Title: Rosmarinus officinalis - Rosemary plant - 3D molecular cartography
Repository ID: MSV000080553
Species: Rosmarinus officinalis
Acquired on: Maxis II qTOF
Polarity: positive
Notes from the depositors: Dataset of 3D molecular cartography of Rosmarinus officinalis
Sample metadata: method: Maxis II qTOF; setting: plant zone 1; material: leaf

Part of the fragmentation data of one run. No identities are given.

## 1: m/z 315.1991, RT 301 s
105.0374(0.604),109.0998(0.651),161.0580(0.689),168.0020(0.472),202.0825(0.528),207.1041(0.387),217.1123(0.425),226.0606(0.377),231.0979(0.293),233.1135(0.802),241.1198(1.000),259.1259(0.415),267.1295(0.406),282.8929(0.481),287.2075(0.727),297.1859(0.962),301.0712(0.425)

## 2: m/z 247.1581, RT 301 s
124.0861(1.000),144.0543(0.153),206.1353(0.147),210.0959(0.042)

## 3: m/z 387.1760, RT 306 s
84.0306(0.145),194.9348(0.167),307.1622(0.331),316.6626(0.182),369.1478(0.323),387.1728(1.000)

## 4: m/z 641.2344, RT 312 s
189.6038(0.131),313.1404(1.000),325.5684(0.087),351.0925(0.325),351.3143(0.048)

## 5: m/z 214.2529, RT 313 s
181.0871(0.220),214.2514(1.000)

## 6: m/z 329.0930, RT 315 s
134.9015(0.048),158.0732(0.048),169.0589(0.084),183.0293(0.045),184.0932(0.056),197.0613(0.078),211.0711(0.057),240.0814(0.228),242.0749(0.109),244.0739(0.045),266.0617(0.067),267.0729(0.082),268.0142(0.060),268.0740(0.895),269.0729(0.049),271.0579(0.165),296.0657(1.000),313.0644(0.087),313.0927(0.071),314.0760(0.382),321.1716(0.045),327.1776(0.135)

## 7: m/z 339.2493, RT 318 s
143.0855(0.185),170.9968(0.058),178.0479(0.090),243.3076(0.032),339.2461(1.000)

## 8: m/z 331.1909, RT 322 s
129.0669(0.067),177.1024(0.066),181.0827(0.110),186.1083(0.102),195.0853(0.046),197.0980(0.072),206.0894(0.096),215.1082(0.055),233.1177(0.337),243.1436(0.061),245.1191(0.058),246.1248(0.124),247.0995(0.061),267.2278(0.060),272.1476(0.065),285.1781(0.258),289.1438(0.071),302.1900(0.189),303.1903(0.048),316.0802(0.062),317.2335(0.049),331.1866(1.000)

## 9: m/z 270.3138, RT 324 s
227.1353(0.139),270.3136(1.000)

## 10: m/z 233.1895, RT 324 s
115.9999(0.163),163.0762(0.084),217.1595(0.101),233.1922(1.000)

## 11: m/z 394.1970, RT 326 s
307.1702(0.146),353.1727(1.000),371.1823(0.130)

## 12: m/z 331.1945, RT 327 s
173.0595(0.047),191.1060(0.063),197.0972(0.051),205.1216(0.043),215.1066(0.258),217.1238(0.033),225.1274(0.100),229.1210(0.048),243.1376(0.114),245.1543(0.036),267.1753(0.225),285.1862(1.000),289.1428(0.046),303.1951(0.148),313.1790(0.042),331.1917(0.861)

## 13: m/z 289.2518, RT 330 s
89.0419(0.172),109.1042(0.132),131.0870(0.158),156.8859(0.086),159.1199(0.155),161.1299(0.102),177.1631(0.145),179.1444(0.211),187.1540(0.201),188.1507(0.185),191.1732(0.086),193.1547(0.132),215.1859(0.145),219.1740(0.096),231.2284(0.069),265.2003(0.073),271.2388(0.489),289.2486(1.000)

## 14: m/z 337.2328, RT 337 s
206.5807(0.177),288.0957(0.066),337.2283(1.000)

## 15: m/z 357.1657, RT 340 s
268.1771(0.112),339.3826(0.055),354.8337(0.045),357.1700(1.000)

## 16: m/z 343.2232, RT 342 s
187.1076(0.206),219.0935(0.937),220.8693(0.048),277.2144(0.206),325.2161(0.344),343.2215(1.000)

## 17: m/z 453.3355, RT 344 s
107.0850(0.241),151.1526(0.256),185.1335(0.212),187.1514(0.197),191.1816(0.212),199.1547(0.212),229.1534(0.251),269.2235(0.207),275.1632(0.232),299.1984(0.103),339.2145(0.163),453.3292(1.000)

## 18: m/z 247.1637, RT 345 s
124.0860(1.000),206.1502(0.114),247.1636(0.191)

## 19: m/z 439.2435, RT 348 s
192.0589(0.071),192.9636(0.068),359.0396(0.090),377.0587(0.145),439.2369(1.000)

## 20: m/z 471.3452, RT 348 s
133.1018(0.192),135.0423(0.075),137.1318(0.208),157.0973(0.231),175.1499(0.494),179.1794(0.169),189.1669(0.341),205.1603(0.165),233.1878(0.192),235.1682(0.208),255.2078(0.035),263.1640(0.251),283.1972(0.188),297.1413(0.149),311.1540(0.055),409.3489(0.184),425.3455(0.165),453.3393(0.075),471.3409(1.000)

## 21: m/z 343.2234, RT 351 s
151.0349(0.172),341.3185(0.099),343.2197(1.000)

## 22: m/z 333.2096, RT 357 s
149.0595(0.079),163.0749(0.102),165.0901(0.033),175.0746(0.075),191.1062(0.080),205.1218(0.058),217.1214(0.059),245.1536(0.394),287.2018(1.000),333.2062(0.037)

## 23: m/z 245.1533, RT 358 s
123.0405(0.052),141.8698(0.031),145.0676(0.089),149.0597(0.723),157.0623(0.100),161.0638(0.089),163.0721(0.302),171.0717(0.061),171.0899(0.087),174.0619(0.116),175.0748(1.000),183.0424(0.087),185.0922(0.035),186.0997(0.069),189.0778(0.170),191.1039(0.096),227.1437(0.110),245.1568(0.683)

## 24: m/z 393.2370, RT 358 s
163.0742(0.145),191.1039(0.145),217.1176(0.132),228.0825(0.092),231.1419(0.137),245.1513(0.149),258.1537(0.096),267.7079(0.111),274.1329(0.168),276.1349(0.160),287.1980(1.000),289.1410(0.148),315.1814(0.375),324.1888(0.149),324.6856(0.184),338.1796(0.665),338.6787(0.231),347.1826(0.243),361.1809(0.708),361.6886(0.089),362.1575(0.096),370.6870(0.192)

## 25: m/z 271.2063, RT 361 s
111.1150(0.755),133.0630(0.924),149.1086(0.717),172.0902(0.679),189.1225(1.000)

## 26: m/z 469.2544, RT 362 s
183.1181(0.114),210.0038(0.033),231.1767(0.103),257.1140(0.121),264.0519(0.138),413.2561(0.072),451.3146(0.061),469.2514(1.000)

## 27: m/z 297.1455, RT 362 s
91.9046(0.031),288.3294(0.011),294.8163(0.016),297.1445(1.000)

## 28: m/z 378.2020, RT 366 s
292.0951(0.119),307.1661(0.156),315.1649(0.168),337.1784(1.000),338.0580(0.043),341.7193(0.061)

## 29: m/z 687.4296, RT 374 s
333.9951(0.042),341.2087(1.000),342.2075(0.117),368.8248(0.056),369.2015(0.699),471.1369(0.030)

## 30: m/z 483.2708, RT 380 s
217.1184(0.102),237.1237(0.085),455.3866(0.055),460.1333(0.102),464.8446(0.076),483.2666(1.000)

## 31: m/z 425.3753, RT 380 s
95.0837(0.847),102.9635(0.441),109.0999(1.000),123.1135(0.576),147.1199(0.576),205.8902(0.356),219.1678(0.728),322.3056(0.728),337.2834(0.678)

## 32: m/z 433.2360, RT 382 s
69.9247(0.045),72.0350(0.087),137.0926(0.090),147.0440(1.000),147.1129(0.031),269.1875(0.085),287.2190(0.125),355.3022(0.130)

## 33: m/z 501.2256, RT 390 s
166.0931(1.000),225.1888(0.963),388.1958(0.352)

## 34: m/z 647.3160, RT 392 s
217.8542(0.032),308.1737(0.034),309.1727(0.041),310.1876(0.075),315.1221(1.000),316.1190(0.112),348.1472(0.035),354.1822(0.033),355.1833(0.105),647.3200(0.297)

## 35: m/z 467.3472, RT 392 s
467.3370(0.615),467.3499(1.000),467.3617(0.682),467.4284(0.084)

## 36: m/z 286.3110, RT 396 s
174.0596(0.143),187.0858(0.093),244.1391(0.140),269.2426(0.138),286.3109(1.000)

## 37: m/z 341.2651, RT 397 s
151.1472(0.117),301.0089(0.080),341.2636(1.000)

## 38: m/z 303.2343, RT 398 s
115.0744(0.849),233.1847(0.520),285.2852(1.000)

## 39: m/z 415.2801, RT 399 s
415.1939(0.179),415.2803(1.000),415.3195(0.081)

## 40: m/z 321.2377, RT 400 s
166.0956(0.965),174.0122(0.561),265.8476(1.000),290.8695(0.526)

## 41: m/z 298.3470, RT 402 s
97.1007(0.028),114.1298(0.149),171.1242(0.121),275.2519(0.073),298.3504(1.000)

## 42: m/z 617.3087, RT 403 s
173.0983(0.180),215.0727(0.231),285.1066(1.000),286.1088(0.169),286.8187(0.086),310.1802(0.196),352.3625(0.102),355.1893(0.231),356.3104(0.118),358.3735(0.043),617.3157(0.494)

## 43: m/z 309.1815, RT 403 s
149.1329(0.126),152.0236(0.023),304.9923(0.051),309.1786(1.000)

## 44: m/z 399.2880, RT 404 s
97.1026(0.786),195.1210(1.000),203.1381(0.821),273.0627(0.643),283.2042(0.536)

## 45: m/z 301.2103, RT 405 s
84.8746(0.119),97.0986(0.087),123.1195(0.085),149.0616(0.121),149.1317(0.112),150.0640(0.044),163.0733(0.072),164.0802(0.075),165.0876(0.460),177.0939(0.056),185.1032(0.065),191.1045(1.000),205.1232(0.340),217.1219(0.162),218.8087(0.043),219.1359(0.221),220.0838(0.102),221.7444(0.042),229.1166(0.039),245.1495(0.076),247.2331(0.085),273.1873(0.067)

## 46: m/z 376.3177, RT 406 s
310.2990(0.176),376.3142(1.000)

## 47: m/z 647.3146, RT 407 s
245.0779(0.051),309.1795(0.033),310.1800(0.046),315.1176(1.000),315.1628(0.093),315.1858(0.084),315.2563(0.057),316.1207(0.134),317.1051(0.038),342.1779(0.106),355.1816(0.080),605.2610(0.036),647.3153(0.421)

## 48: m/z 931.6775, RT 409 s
451.3521(0.116),452.0450(0.150),477.3314(1.000),478.3347(0.074),478.3695(0.105),483.8593(0.082)

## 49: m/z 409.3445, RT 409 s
131.0866(0.187),145.0971(0.214),173.1295(0.273),175.1416(0.190),187.1496(0.820),191.1838(0.170),200.9733(0.111),201.1650(0.159),202.0683(0.045),203.1776(0.152),297.2613(0.152),335.1470(0.062),391.3393(0.180),409.3415(1.000)

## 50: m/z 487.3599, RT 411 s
487.3668(1.000),487.4661(0.137)

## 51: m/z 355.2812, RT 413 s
170.3736(0.041),355.2790(1.000)

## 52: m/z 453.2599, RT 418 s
139.0698(0.139),167.1014(0.052),309.1830(0.173),453.2619(1.000)

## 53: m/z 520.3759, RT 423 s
355.1935(0.094),394.2715(0.151),435.3429(0.100),479.3442(1.000),480.3423(0.103),489.6983(0.046),497.3563(0.040)

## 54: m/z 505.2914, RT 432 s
193.1212(0.150),307.1679(0.449),353.1801(0.097),407.2123(0.121),501.4516(0.091),505.2935(1.000)

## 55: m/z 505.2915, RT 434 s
307.1617(0.285),310.9300(0.046),387.2761(0.185),395.2072(0.128),505.2892(1.000)

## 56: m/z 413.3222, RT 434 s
208.1842(0.623),303.1931(0.721),395.3614(1.000)

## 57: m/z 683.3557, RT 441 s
159.0823(0.095),197.0951(0.024),215.1138(0.122),250.8792(0.078),265.1517(0.110),273.1880(0.144),302.8578(0.046),308.1916(0.095),309.1906(0.102),350.7415(0.078),351.1475(0.202),352.6578(0.032),353.1648(0.239),354.1901(0.144),355.1935(0.168),369.1770(0.229),387.1709(0.122),680.4279(0.127),683.3542(1.000)

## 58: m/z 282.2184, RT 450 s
109.0999(0.089),124.1126(0.176),282.2203(1.000)

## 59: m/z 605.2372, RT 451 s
237.1420(0.322),249.1405(0.297),288.1028(0.186),335.0963(0.225),337.1446(0.038),337.6996(0.042),396.1837(0.119),421.1782(0.157),424.1535(0.047),443.2128(0.148),454.1230(0.140),483.1821(0.123),501.2201(0.165),532.2029(0.165),588.3559(0.153),605.2458(1.000)

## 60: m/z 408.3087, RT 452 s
81.0192(0.175),94.0275(0.105),96.9910(0.036),108.0418(0.062),136.0717(0.050),138.0537(0.043),150.0908(0.079),164.1108(0.058),166.0825(0.060),178.1261(0.067),180.0989(0.061),206.1541(0.110),220.1670(0.077),221.1747(0.141),236.1613(0.480),248.1610(0.121),250.1765(1.000),266.1702(0.370),362.3012(0.186),406.3050(0.118)
